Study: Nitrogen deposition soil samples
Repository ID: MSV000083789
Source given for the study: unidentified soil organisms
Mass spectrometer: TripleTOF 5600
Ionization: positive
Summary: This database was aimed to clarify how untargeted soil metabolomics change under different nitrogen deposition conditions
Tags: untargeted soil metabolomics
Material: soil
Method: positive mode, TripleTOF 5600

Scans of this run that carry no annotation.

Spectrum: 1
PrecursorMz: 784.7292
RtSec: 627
peak_mz: [100.115, 105.070, 355.300, 384.326, 385.118, 386.339, 401.353, 403.371, 667.569, 667.611, 667.670, 668.573, 685.619, 685.642, 685.653, 767.633, 784.721]
relInt: [6, 3, 4, 23, 2, 51, 18, 22, 5, 100, 3, 4, 23, 11, 8, 3, 39]

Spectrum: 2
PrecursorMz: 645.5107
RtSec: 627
peak_mz: [306.125, 362.184, 418.255, 418.289, 474.315, 474.348, 530.368, 586.439, 592.529, 645.511]
relInt: [6, 12, 23, 3, 52, 8, 54, 100, 3, 15]

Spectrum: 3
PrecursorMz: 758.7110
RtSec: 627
peak_mz: [74.098, 105.070, 119.088, 384.332, 386.340, 395.371, 401.338, 401.367, 403.373, 411.364, 412.366, 414.377, 667.615, 667.662, 681.627, 685.619, 685.645, 687.638, 758.702]
relInt: [37, 2, 2, 11, 17, 5, 4, 4, 13, 17, 2, 3, 59, 3, 2, 26, 9, 3, 100]

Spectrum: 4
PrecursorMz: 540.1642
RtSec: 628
peak_mz: [73.048, 147.066, 149.062, 207.033, 209.030, 221.083, 265.020, 267.015, 281.052, 282.054, 283.049, 284.049, 285.047, 299.065, 326.967, 328.962, 328.973, 329.969, 330.963, 343.016, 344.029, 345.011, 417.035, 418.035, 419.026, 507.107, 523.132, 540.162]
relInt: [10, 24, 12, 6, 6, 7, 13, 8, 50, 18, 100, 38, 44, 6, 14, 5, 7, 9, 10, 10, 6, 8, 15, 12, 22, 39, 17, 23]

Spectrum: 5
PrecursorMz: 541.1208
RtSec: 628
peak_mz: [73.048, 147.065, 148.066, 149.063, 150.069, 210.035, 224.080, 225.055, 265.016, 267.020, 281.046, 282.051, 283.046, 284.050, 285.050, 286.043, 329.965, 330.971, 331.961, 344.018, 346.006, 418.030, 419.030, 419.053, 420.037, 508.098, 524.145, 541.120]
relInt: [1, 2, 2, 2, 1, 2, 3, 1, 1, 1, 3, 5, 11, 13, 6, 3, 1, 1, 2, 2, 2, 1, 2, 1, 5, 5, 2, 100]

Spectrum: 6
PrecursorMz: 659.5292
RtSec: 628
peak_mz: [74.099, 105.071, 306.129, 333.263, 359.299, 362.200, 385.323, 386.337, 395.349, 418.224, 418.252, 474.312, 474.340, 530.377, 530.398, 586.442, 641.582, 641.618, 642.488, 659.520]
relInt: [38, 7, 11, 1, 9, 11, 4, 5, 4, 4, 24, 51, 3, 15, 5, 29, 4, 2, 5, 100]

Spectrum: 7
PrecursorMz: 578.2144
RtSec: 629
peak_mz: [60.083, 69.074, 83.090, 93.073, 94.065, 133.106, 147.063, 221.193, 261.216, 282.273, 288.233, 289.218, 289.238, 290.243, 290.251, 393.295, 441.362, 542.410, 542.464, 542.496, 543.442, 560.393, 560.442, 560.463, 560.488, 560.501, 560.526, 578.207]
relInt: [100, 7, 6, 6, 6, 6, 9, 11, 8, 7, 16, 33, 7, 5, 10, 6, 8, 6, 21, 8, 9, 6, 14, 10, 19, 26, 9, 19]

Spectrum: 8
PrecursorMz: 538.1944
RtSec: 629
peak_mz: [73.049, 147.066, 148.067, 149.064, 207.032, 221.085, 223.066, 223.081, 225.061, 265.021, 267.017, 281.052, 282.051, 283.049, 299.064, 326.966, 327.965, 328.964, 341.018, 342.020, 343.015, 415.036, 416.041, 417.035, 505.106, 521.135]
relInt: [7, 22, 6, 8, 4, 6, 2, 4, 2, 5, 6, 55, 59, 100, 4, 8, 3, 19, 2, 2, 11, 4, 3, 24, 26, 15]

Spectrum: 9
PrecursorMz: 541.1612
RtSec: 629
peak_mz: [147.067, 148.072, 149.062, 151.062, 223.079, 248.987, 267.019, 281.049, 282.056, 283.051, 284.049, 285.044, 285.062, 286.045, 326.960, 327.976, 328.963, 330.954, 330.981, 331.966, 343.023, 344.011, 346.016, 418.025, 420.032, 508.102, 524.135, 539.414]
relInt: [20, 14, 24, 10, 13, 8, 15, 41, 40, 100, 74, 26, 9, 30, 11, 9, 25, 12, 8, 11, 11, 13, 13, 13, 20, 48, 38, 8]

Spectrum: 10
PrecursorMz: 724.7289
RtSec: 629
peak_mz: [100.112, 364.357, 366.372, 381.381, 383.400, 647.642, 648.652, 665.650]
relInt: [3, 5, 4, 20, 13, 100, 2, 65]

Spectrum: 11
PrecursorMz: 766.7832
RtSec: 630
peak_mz: [102.128, 255.231, 262.250, 276.279, 366.360, 381.382, 383.406, 384.402, 395.168, 647.639, 647.662, 648.642, 649.626, 649.662, 665.658, 665.688, 667.654, 667.678, 708.582, 708.608, 713.563, 749.580]
relInt: [100, 34, 31, 6, 7, 20, 5, 10, 5, 6, 27, 29, 16, 39, 34, 41, 20, 26, 23, 27, 3, 14]

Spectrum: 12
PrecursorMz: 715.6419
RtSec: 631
peak_mz: [249.224, 262.253, 263.257, 273.262, 276.267, 277.262, 277.274, 349.285, 359.333, 381.388, 383.392, 516.460, 516.478, 517.477, 519.492, 534.487, 535.486, 535.514, 607.534, 625.548, 643.562, 647.640, 679.601, 680.526, 697.543, 697.617, 710.608, 710.641]
relInt: [5, 16, 21, 3, 13, 4, 12, 4, 4, 11, 6, 4, 4, 32, 9, 3, 31, 6, 4, 21, 18, 15, 3, 7, 100, 6, 7, 7]

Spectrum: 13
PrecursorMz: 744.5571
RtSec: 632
peak_mz: [311.258, 384.328, 386.343, 401.352, 403.367, 547.466, 565.479, 568.517, 667.611, 685.622, 727.583]
relInt: [10, 16, 25, 13, 18, 11, 4, 4, 100, 35, 3]

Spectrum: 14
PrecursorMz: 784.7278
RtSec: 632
peak_mz: [100.113, 102.129, 276.230, 294.248, 384.332, 386.320, 386.340, 401.352, 403.370, 420.375, 574.511, 586.498, 586.545, 604.530, 649.501, 667.618, 668.618, 685.627, 749.513, 749.590, 766.559, 766.599, 767.560, 767.594]
relInt: [8, 3, 3, 5, 12, 5, 23, 13, 24, 7, 3, 7, 4, 22, 3, 100, 2, 34, 6, 6, 11, 5, 8, 6]

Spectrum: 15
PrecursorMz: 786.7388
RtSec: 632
peak_mz: [102.130, 122.098, 260.243, 384.321, 386.336, 387.341, 388.353, 424.367, 570.502, 570.527, 588.513, 588.540, 606.514, 647.653, 665.663, 667.624, 669.577, 669.619, 669.653, 685.601, 686.617, 718.602, 750.577, 750.627, 751.585, 768.597, 768.630, 769.645]
relInt: [100, 22, 11, 24, 14, 13, 9, 9, 21, 19, 38, 34, 12, 62, 51, 10, 23, 24, 9, 13, 12, 9, 42, 9, 55, 43, 12, 9]

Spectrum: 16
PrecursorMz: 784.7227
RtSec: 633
peak_mz: [69.076, 83.088, 93.072, 100.113, 149.131, 294.246, 355.309, 367.290, 384.326, 386.341, 386.359, 395.372, 401.357, 403.367, 403.381, 586.522, 604.518, 604.540, 622.525, 647.641, 667.595, 667.620, 685.627, 766.572, 766.616, 784.722]
relInt: [3, 2, 5, 14, 3, 4, 2, 7, 35, 31, 7, 2, 32, 26, 16, 11, 36, 28, 3, 12, 68, 100, 74, 9, 3, 70]

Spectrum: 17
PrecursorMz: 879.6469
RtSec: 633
peak_mz: [116.969, 195.038, 384.324, 667.589, 667.626, 667.673, 685.621, 699.561]
relInt: [13, 100, 5, 4, 32, 4, 21, 7]

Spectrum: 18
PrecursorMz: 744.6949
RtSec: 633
peak_mz: [283.228, 311.257, 339.289, 384.324, 386.342, 401.353, 403.369, 547.472, 667.613, 685.623, 724.589, 744.689]
relInt: [4, 8, 6, 17, 31, 15, 16, 12, 100, 37, 6, 20]

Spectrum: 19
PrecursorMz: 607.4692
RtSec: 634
peak_mz: [97.102, 325.183, 343.186, 343.203, 365.224, 528.483, 561.477, 607.478]
relInt: [5, 5, 25, 10, 21, 12, 6, 100]

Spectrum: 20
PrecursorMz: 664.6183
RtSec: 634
peak_mz: [83.089, 100.112, 139.114, 264.266, 265.247, 282.280, 300.288, 300.303, 364.359, 366.374, 381.387, 382.392, 383.402, 395.365, 628.593, 646.578, 646.624, 647.648, 647.704]
relInt: [2, 9, 2, 3, 3, 3, 5, 3, 8, 15, 27, 10, 26, 5, 3, 3, 61, 100, 4]

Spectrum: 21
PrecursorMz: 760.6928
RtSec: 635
peak_mz: [100.114, 355.295, 364.356, 366.381, 381.375, 381.395, 383.396, 384.329, 395.361, 401.351, 647.582, 647.618, 647.655, 665.496, 665.597, 683.611, 701.617, 701.666, 702.614, 760.683]
relInt: [3, 3, 7, 3, 13, 6, 16, 25, 2, 30, 3, 5, 10, 3, 100, 30, 51, 2, 3, 8]

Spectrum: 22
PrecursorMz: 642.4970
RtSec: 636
peak_mz: [80.051, 178.165, 276.208, 276.232, 297.190, 318.274, 339.244, 343.189, 360.325, 381.286, 521.405, 563.451, 589.510, 606.602, 624.569]
relInt: [6, 3, 3, 17, 5, 37, 6, 8, 76, 9, 3, 100, 5, 3, 6]

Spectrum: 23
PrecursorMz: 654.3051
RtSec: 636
peak_mz: [107.048, 107.087, 133.069, 135.079, 145.066, 159.081, 163.075, 171.080, 177.096, 178.153, 189.093, 251.107, 276.233, 307.247, 318.274, 318.285, 341.303, 360.329, 360.343, 399.360, 619.257, 619.510, 619.536, 636.592, 636.625, 637.529, 637.550, 654.302]
relInt: [6, 4, 10, 3, 9, 4, 16, 4, 4, 2, 4, 10, 15, 4, 3, 5, 6, 9, 2, 8, 3, 12, 4, 19, 6, 4, 2, 100]

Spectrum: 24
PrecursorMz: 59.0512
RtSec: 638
peak_mz: [41.044, 42.012, 42.017, 43.021, 59.051]
relInt: [2, 11, 7, 100, 6]

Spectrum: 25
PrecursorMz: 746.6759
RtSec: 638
peak_mz: [131.087, 355.303, 367.297, 384.327, 385.329, 388.349, 401.353, 402.359, 665.598, 669.606, 669.630, 683.602, 683.637, 687.632, 693.610, 701.615, 702.621, 711.646, 729.638]
relInt: [2, 7, 2, 48, 3, 3, 34, 2, 100, 4, 3, 20, 4, 4, 5, 44, 2, 3, 4]

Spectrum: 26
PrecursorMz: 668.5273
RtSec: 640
peak_mz: [93.067, 95.087, 105.074, 106.070, 117.074, 296.328, 366.353, 384.330, 385.338, 386.318, 386.342, 387.322, 387.351, 403.376, 404.373, 605.450, 605.518, 623.451, 623.485, 632.620, 633.517, 650.550, 650.597, 650.653, 650.692, 668.527]
relInt: [10, 4, 10, 3, 3, 36, 6, 6, 11, 6, 17, 3, 37, 13, 38, 100, 14, 38, 11, 4, 7, 6, 30, 92, 22, 94]

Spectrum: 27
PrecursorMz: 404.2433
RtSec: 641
peak_mz: [55.024, 57.074, 60.082, 77.043, 91.054, 91.062, 99.051, 105.071, 107.051, 109.066, 117.070, 119.083, 119.092, 121.067, 131.048, 131.107, 133.066, 135.084, 145.064, 147.082, 163.075, 165.093, 173.097, 181.084, 219.106, 237.149, 263.163, 295.134]
relInt: [5, 14, 7, 4, 7, 5, 4, 48, 64, 14, 4, 17, 4, 39, 6, 8, 100, 17, 15, 66, 76, 19, 5, 10, 8, 6, 27, 12]

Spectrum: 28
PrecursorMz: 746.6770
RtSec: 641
peak_mz: [355.300, 384.327, 401.353, 665.598, 666.603, 668.613, 669.632, 683.611, 687.638, 701.618, 746.669]
relInt: [3, 33, 33, 100, 3, 2, 5, 23, 3, 52, 7]

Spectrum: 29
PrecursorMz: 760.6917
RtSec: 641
peak_mz: [355.298, 383.115, 384.326, 395.367, 401.352, 665.541, 665.597, 683.577, 683.607, 683.637, 701.621, 715.657, 725.597, 760.697]
relInt: [9, 3, 50, 8, 40, 3, 100, 2, 21, 4, 70, 2, 3, 12]

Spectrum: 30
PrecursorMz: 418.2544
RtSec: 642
peak_mz: [46.070, 55.054, 91.057, 101.061, 111.045, 129.056, 147.067, 183.100, 201.112, 329.158, 401.222, 418.253]
relInt: [48, 4, 5, 20, 57, 49, 10, 11, 88, 25, 100, 47]

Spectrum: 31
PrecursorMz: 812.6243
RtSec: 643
peak_mz: [117.139, 126.054, 138.055, 144.064, 168.066, 186.071, 186.082, 204.087, 429.451, 439.436, 457.448, 475.466, 535.470, 613.457, 679.541, 679.605, 749.516, 795.599]
relInt: [2, 9, 55, 4, 49, 40, 23, 100, 30, 18, 31, 41, 24, 10, 27, 5, 6, 12]

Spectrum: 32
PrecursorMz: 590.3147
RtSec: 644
peak_mz: [71.086, 81.072, 89.061, 95.085, 111.040, 122.096, 129.056, 133.089, 155.071, 173.080, 183.109, 227.131, 285.259, 311.260, 311.273, 335.253, 373.185, 573.278, 573.313, 573.391]
relInt: [3, 4, 27, 4, 13, 9, 19, 24, 8, 20, 8, 9, 14, 11, 4, 22, 24, 100, 20, 15]

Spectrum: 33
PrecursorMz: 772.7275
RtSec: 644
peak_mz: [105.069, 121.105, 149.133, 276.254, 276.283, 294.286, 354.346, 386.339, 412.374, 414.385, 429.376, 530.484, 592.506, 596.569, 626.564, 695.599, 695.649, 695.717, 713.638, 713.658, 713.699, 737.593, 754.563, 754.592, 755.576]
relInt: [3, 3, 5, 20, 5, 7, 10, 32, 37, 25, 8, 6, 10, 13, 10, 23, 100, 4, 18, 11, 11, 15, 11, 17, 11]

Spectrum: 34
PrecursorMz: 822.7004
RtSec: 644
peak_mz: [122.096, 158.147, 171.101, 176.092, 411.359, 665.563, 665.606, 701.637, 766.552, 822.700]
relInt: [68, 7, 14, 21, 11, 56, 42, 100, 52, 62]

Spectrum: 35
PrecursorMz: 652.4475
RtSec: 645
peak_mz: [80.047, 95.088, 100.119, 121.101, 147.125, 163.149, 233.229, 279.240, 339.311, 349.293, 411.160, 467.215, 467.242, 491.437, 523.293, 523.479, 579.334, 579.371, 599.463, 607.485, 617.323, 617.511, 617.554, 634.536, 634.568, 634.588, 634.621, 635.411]
relInt: [7, 9, 5, 5, 3, 5, 6, 6, 7, 7, 5, 18, 5, 3, 100, 8, 41, 57, 9, 3, 27, 24, 15, 3, 9, 12, 38, 96]

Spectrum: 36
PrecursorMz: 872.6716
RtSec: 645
peak_mz: [122.101, 247.247, 257.225, 275.232, 275.247, 280.261, 292.275, 293.203, 474.425, 575.510, 599.487, 644.600, 656.576, 656.605, 674.560, 674.607, 692.634, 710.544, 710.605, 750.527, 819.607, 836.661, 837.589, 854.666, 854.687, 854.736, 855.707, 872.667]
relInt: [2, 4, 4, 2, 3, 3, 2, 5, 4, 5, 9, 3, 9, 18, 5, 61, 7, 5, 5, 5, 7, 12, 23, 6, 7, 2, 2, 100]

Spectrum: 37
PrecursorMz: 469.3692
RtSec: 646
peak_mz: [81.066, 203.067, 204.072, 205.080, 217.119, 231.106, 469.366]
relInt: [1, 13, 3, 1, 1, 2, 100]

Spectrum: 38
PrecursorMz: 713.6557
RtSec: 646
peak_mz: [105.069, 145.103, 383.332, 383.400, 384.317, 384.336, 386.345, 403.351, 403.378, 412.357, 414.364, 429.384, 678.572, 695.588, 695.630, 713.656]
relInt: [3, 2, 5, 3, 5, 3, 38, 3, 14, 23, 3, 16, 4, 6, 100, 21]

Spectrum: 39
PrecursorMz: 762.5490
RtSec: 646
peak_mz: [105.072, 384.330, 385.330, 386.340, 390.219, 401.355, 402.358, 403.361, 417.331, 491.326, 491.343, 665.587, 665.612, 666.565, 666.606, 667.598, 681.609, 685.631, 701.608, 702.611, 702.637, 703.597, 703.625, 727.606, 745.357, 745.380, 746.377, 762.547]
relInt: [4, 15, 10, 4, 8, 10, 18, 17, 4, 8, 8, 9, 3, 9, 32, 94, 6, 30, 4, 6, 13, 13, 26, 5, 10, 9, 5, 100]

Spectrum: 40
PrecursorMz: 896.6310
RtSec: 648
peak_mz: [69.074, 97.068, 109.065, 123.121, 145.046, 195.035, 196.040, 225.224, 313.277, 331.287, 369.264, 387.278, 395.368, 413.372, 414.381, 666.624, 699.540, 878.707, 896.624]
relInt: [3, 2, 2, 3, 3, 6, 3, 11, 11, 7, 40, 71, 12, 100, 14, 18, 32, 25, 33]

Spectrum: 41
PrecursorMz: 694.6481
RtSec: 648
peak_mz: [100.112, 109.063, 252.270, 383.403, 384.407, 410.413, 413.350, 413.377, 659.613, 676.636, 676.663, 676.688]
relInt: [4, 4, 3, 5, 8, 14, 4, 100, 4, 3, 10, 44]

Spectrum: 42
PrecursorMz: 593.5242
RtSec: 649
peak_mz: [57.073, 125.071, 334.236, 334.249, 349.273, 352.254, 539.499, 557.497, 557.523, 558.460, 574.481, 575.518, 576.452, 576.485, 593.518]
relInt: [4, 9, 16, 2, 10, 21, 3, 33, 6, 13, 6, 80, 13, 3, 100]

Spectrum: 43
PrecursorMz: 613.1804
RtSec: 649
peak_mz: [73.049, 74.052, 147.065, 147.084, 148.069, 221.084, 222.088, 223.082, 266.999, 267.998, 268.999, 269.996, 281.049, 282.047, 283.048, 284.048, 355.069, 356.073, 357.067, 358.067, 371.102, 397.340, 398.345, 400.986, 402.985, 403.984, 595.487, 613.173]
relInt: [17, 8, 11, 6, 6, 20, 18, 15, 17, 21, 22, 26, 14, 16, 23, 16, 33, 53, 82, 89, 8, 9, 8, 11, 18, 19, 9, 100]

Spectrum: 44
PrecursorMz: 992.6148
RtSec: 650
peak_mz: [330.169, 495.264, 551.326, 607.385, 663.450, 680.482]
relInt: [8, 3, 9, 20, 100, 11]

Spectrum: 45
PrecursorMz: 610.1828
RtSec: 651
peak_mz: [73.048, 147.066, 207.033, 221.084, 266.999, 281.051, 326.966, 341.023, 355.069, 356.064, 371.101, 400.984, 415.040, 489.051, 577.123, 610.182]
relInt: [11, 8, 3, 27, 25, 29, 6, 2, 100, 2, 3, 12, 7, 4, 4, 62]

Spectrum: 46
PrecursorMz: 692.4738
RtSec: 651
peak_mz: [89.062, 184.077, 269.246, 439.193, 495.273, 551.322, 607.395, 639.579, 663.410, 663.441, 663.471, 674.585, 674.649, 674.675]
relInt: [7, 29, 12, 27, 100, 39, 53, 24, 18, 82, 43, 18, 12, 12]

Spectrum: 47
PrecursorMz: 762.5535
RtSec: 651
peak_mz: [83.087, 99.095, 100.113, 439.191, 495.244, 495.272, 551.328, 607.348, 607.397, 663.426, 663.449, 667.592, 667.622, 745.362, 762.555]
relInt: [1, 1, 35, 1, 3, 6, 8, 8, 10, 1, 22, 2, 2, 9, 100]

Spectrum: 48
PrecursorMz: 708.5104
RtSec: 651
peak_mz: [383.139, 439.203, 495.265, 496.272, 551.326, 607.389, 663.450, 664.453, 685.429, 708.508]
relInt: [4, 13, 51, 2, 43, 53, 100, 3, 17, 57]

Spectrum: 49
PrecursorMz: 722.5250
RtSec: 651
peak_mz: [60.083, 383.140, 439.201, 439.237, 495.264, 496.260, 525.479, 551.325, 607.389, 663.452, 664.428, 722.524]
relInt: [7, 5, 14, 3, 46, 2, 2, 31, 44, 74, 2, 100]

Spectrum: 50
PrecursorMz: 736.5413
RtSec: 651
peak_mz: [74.098, 383.145, 439.206, 495.248, 495.270, 551.328, 551.370, 607.382, 663.454, 665.599, 736.544]
relInt: [60, 5, 11, 7, 20, 19, 1, 12, 17, 5, 100]

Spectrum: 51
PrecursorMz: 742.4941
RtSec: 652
peak_mz: [80.051, 439.204, 495.265, 551.328, 607.388, 663.451, 742.493]
relInt: [100, 4, 24, 27, 34, 61, 55]
